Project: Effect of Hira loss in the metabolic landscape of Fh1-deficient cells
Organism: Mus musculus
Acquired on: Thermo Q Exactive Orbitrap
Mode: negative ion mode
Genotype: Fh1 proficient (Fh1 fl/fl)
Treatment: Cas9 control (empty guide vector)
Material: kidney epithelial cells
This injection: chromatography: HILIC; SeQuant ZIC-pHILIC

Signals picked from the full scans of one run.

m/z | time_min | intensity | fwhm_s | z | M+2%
158.046 | 9.14 | 1.3e5 | 7 | - | -
300.086 | 9.16 | 7.4e5 | 13 | 1 | -
644.270 | 9.16 | 5.0e5 | 8 | 1 | -
349.163 | 9.16 | 4.3e5 | 14 | - | -
144.067 | 9.16 | 2.5e5 | 37 | - | -
557.190 | 9.16 | 2.3e5 | 9 | - | -
167.012 | 9.16 | 1.9e5 | 10 | - | -
86.025 | 9.16 | 1.8e5 | 23 | - | -
281.096 | 9.16 | 1.7e5 | 14 | - | -
283.107 | 9.16 | 1.7e5 | 10 | - | -
279.078 | 9.16 | 1.5e5 | 10 | - | -
113.061 | 9.16 | 1.5e5 | 43 | - | -
242.044 | 9.16 | 1.4e5 | 9 | - | -
96.978 | 9.16 | 1.4e5 | 36 | - | -
231.023 | 9.16 | 1.0e5 | 14 | - | -
221.151 | 9.16 | 1.0e5 | 16 | - | -
182.059 | 9.16 | 9.7e4 | 18 | - | -
170.046 | 9.16 | 8.5e4 | 20 | - | -
575.200 | 9.18 | 1.2e6 | 9 | 1 | -
162.077 | 9.18 | 5.8e5 | 9 | - | -
181.027 | 9.18 | 4.4e5 | 14 | - | -
241.072 | 9.18 | 4.0e5 | 30 | - | -
78.958 | 9.18 | 3.7e5 | 16 | - | -
258.039 | 9.18 | 3.5e5 | 14 | - | -
303.097 | 9.18 | 2.9e5 | 13 | - | -
262.145 | 9.18 | 1.2e5 | 14 | - | -
423.158 | 9.20 | 1.1e6 | 15 | 1 | -
239.141 | 9.20 | 9.9e5 | 161 | - | -
78.959 | 9.20 | 5.8e5 | 10 | - | -
79.525 | 9.20 | 5.8e5 | 14 | - | -
442.126 | 9.20 | 5.6e5 | 9 | - | -
832.304 | 9.20 | 4.6e5 | 8 | 1 | -
125.001 | 9.20 | 4.2e5 | 13 | - | -
156.991 | 9.20 | 2.1e5 | 12 | - | -
354.073 | 9.20 | 1.4e5 | 13 | - | -
340.079 | 9.20 | 1.4e5 | 15 | - | -
559.205 | 9.20 | 1.3e5 | 7 | - | -
207.005 | 9.20 | 1.1e5 | 10 | - | -
283.083 | 9.20 | 8.8e4 | 12 | - | -
152.996 | 9.22 | 6.1e5 | 14 | - | -
213.017 | 9.22 | 5.7e5 | 15 | - | -
156.067 | 9.22 | 3.9e5 | 40 | - | -
227.093 | 9.22 | 3.9e5 | 43 | - | -
214.072 | 9.22 | 1.7e5 | 44 | - | -
183.083 | 9.22 | 1.6e5 | 34 | - | -
174.077 | 9.22 | 9.9e4 | 24 | - | -
173.082 | 9.22 | 9.4e4 | 31 | - | -
96.970 | 9.24 | 7.4e5 | 12 | - | -
282.092 | 9.24 | 5.7e5 | 14 | - | -
192.989 | 9.24 | 4.0e5 | 15 | - | -
125.900 | 9.24 | 2.6e5 | 30 | - | -
176.057 | 9.24 | 2.4e5 | 27 | - | -
154.055 | 9.24 | 2.4e5 | 7 | - | -
521.185 | 9.24 | 1.2e5 | 7 | - | -
359.074 | 9.24 | 1.1e5 | 13 | - | -
178.840 | 9.24 | 1.0e5 | 16 | - | -
219.004 | 9.24 | 9.5e4 | 13 | - | -
168.067 | 9.24 | 9.4e4 | 31 | - | -
411.166 | 9.26 | 5.1e5 | 13 | 1 | -
360.070 | 9.26 | 4.1e5 | 15 | - | -
110.072 | 9.26 | 2.9e5 | 31 | - | -
127.051 | 9.26 | 2.0e5 | 13 | - | -
231.088 | 9.26 | 1.9e5 | 43 | - | -
170.102 | 9.26 | 1.6e5 | 18 | - | -
254.989 | 9.26 | 1.2e5 | 10 | - | -
597.182 | 9.26 | 9.7e4 | 6 | - | -
155.060 | 9.28 | 3.5e5 | 31 | - | -
137.036 | 9.28 | 2.5e5 | 46 | - | -
336.142 | 9.28 | 2.0e5 | 12 | - | -
285.046 | 9.28 | 8.4e4 | 19 | - | -
309.132 | 9.30 | 5.2e5 | 14 | - | -
127.077 | 9.30 | 2.6e5 | 39 | - | -
136.052 | 9.30 | 9.2e4 | 12 | - | -
88.004 | 9.30 | 9.1e4 | 29 | - | -
124.122 | 9.30 | 9.1e4 | 31 | - | -
228.065 | 9.32 | 3.3e5 | 12 | - | -
175.061 | 9.32 | 2.2e5 | 30 | - | -
222.792 | 9.32 | 2.0e5 | 35 | - | -
131.046 | 9.32 | 1.5e5 | 12 | - | -
321.050 | 9.32 | 1.0e5 | 10 | - | -
154.069 | 9.33 | 2.1e5 | 27 | - | -
154.056 | 9.33 | 2.1e5 | 9 | - | -
304.062 | 9.33 | 1.8e5 | 28 | - | -
111.045 | 9.33 | 1.0e5 | 28 | - | -
365.116 | 9.35 | 3.3e5 | 9 | 1 | -
215.033 | 9.37 | 9.0e5 | 5 | - | -
288.077 | 9.37 | 7.4e5 | 13 | 1 | -
217.030 | 9.37 | 2.9e5 | 6 | - | -
154.052 | 9.37 | 9.8e4 | 29 | - | -
246.058 | 9.37 | 9.7e4 | 9 | - | -
94.993 | 9.37 | 8.5e4 | 32 | - | -
303.084 | 9.39 | 2.8e5 | 13 | - | -
420.119 | 9.39 | 1.7e5 | 10 | - | -
371.137 | 9.39 | 1.2e5 | 15 | - | -
290.092 | 9.41 | 4.9e5 | 10 | - | -
155.002 | 9.41 | 8.9e4 | 22 | - | -
194.083 | 9.41 | 8.8e4 | 23 | - | -
239.015 | 9.43 | 2.2e5 | 10 | - | -
285.065 | 9.43 | 2.0e5 | 14 | - | -
297.973 | 9.43 | 1.8e5 | 16 | - | -
